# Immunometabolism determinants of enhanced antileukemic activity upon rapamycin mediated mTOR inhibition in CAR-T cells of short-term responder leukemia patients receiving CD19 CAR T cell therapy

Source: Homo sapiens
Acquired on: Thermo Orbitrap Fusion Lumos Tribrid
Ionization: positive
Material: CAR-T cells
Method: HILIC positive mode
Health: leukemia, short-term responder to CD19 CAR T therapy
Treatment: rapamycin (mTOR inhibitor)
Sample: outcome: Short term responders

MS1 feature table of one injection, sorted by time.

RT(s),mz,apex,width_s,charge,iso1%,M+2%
798,262.051,1.8e5,16,-,-,-
798,184.083,1.3e5,17,-,-,-
799,177.958,3.3e5,149,-,-,-
799,282.042,2.3e5,30,-,-,-
799,106.086,5.9e5,15,-,-,-
799,120.102,3.9e5,16,-,-,-
799,164.930,1.2e5,28,-,-,-
800,218.984,1.0e6,148,-,-,-
800,354.867,3.9e5,29,-,-,-
800,228.020,2.9e5,135,-,-,-
800,200.005,2.8e5,146,-,-,-
800,376.849,1.4e5,28,-,-,-
800,256.890,2.3e5,31,-,-,-
800,229.004,1.6e5,135,-,-,-
800,417.974,1.4e5,20,-,-,-
801,319.997,1.5e5,20,-,-,-
802,210.993,2.1e5,136,-,-,-
803,195.968,1.9e5,135,-,-,-
806,120.102,3.6e5,20,-,-,-
806,124.087,3.4e5,13,-,-,-
807,97.991,3.1e5,41,-,-,-
807,414.884,3.0e5,16,1,17,18
807,436.866,1.8e5,19,-,-,-
808,118.123,6.3e5,8,-,-,-
808,184.064,1.5e5,25,-,-,-
809,240.012,3.5e5,16,-,-,-
809,186.043,3.5e5,22,-,-,-
809,357.934,3.2e5,16,1,20,-
809,143.036,2.9e5,19,-,-,-
809,379.916,1.8e5,27,-,-,-
809,322.002,1.3e5,16,-,-,-
809,202.056,6.4e5,20,-,-,-
809,259.957,6.2e5,21,-,-,-
809,106.086,5.8e5,5,-,-,-
809,130.159,3.3e5,73,-,-,-
809,319.969,2.9e5,32,-,-,-
809,305.004,1.8e5,15,-,-,-
809,322.990,1.7e5,23,-,-,-
809,185.059,1.4e5,22,-,-,-
809,420.930,1.3e5,10,-,-,-
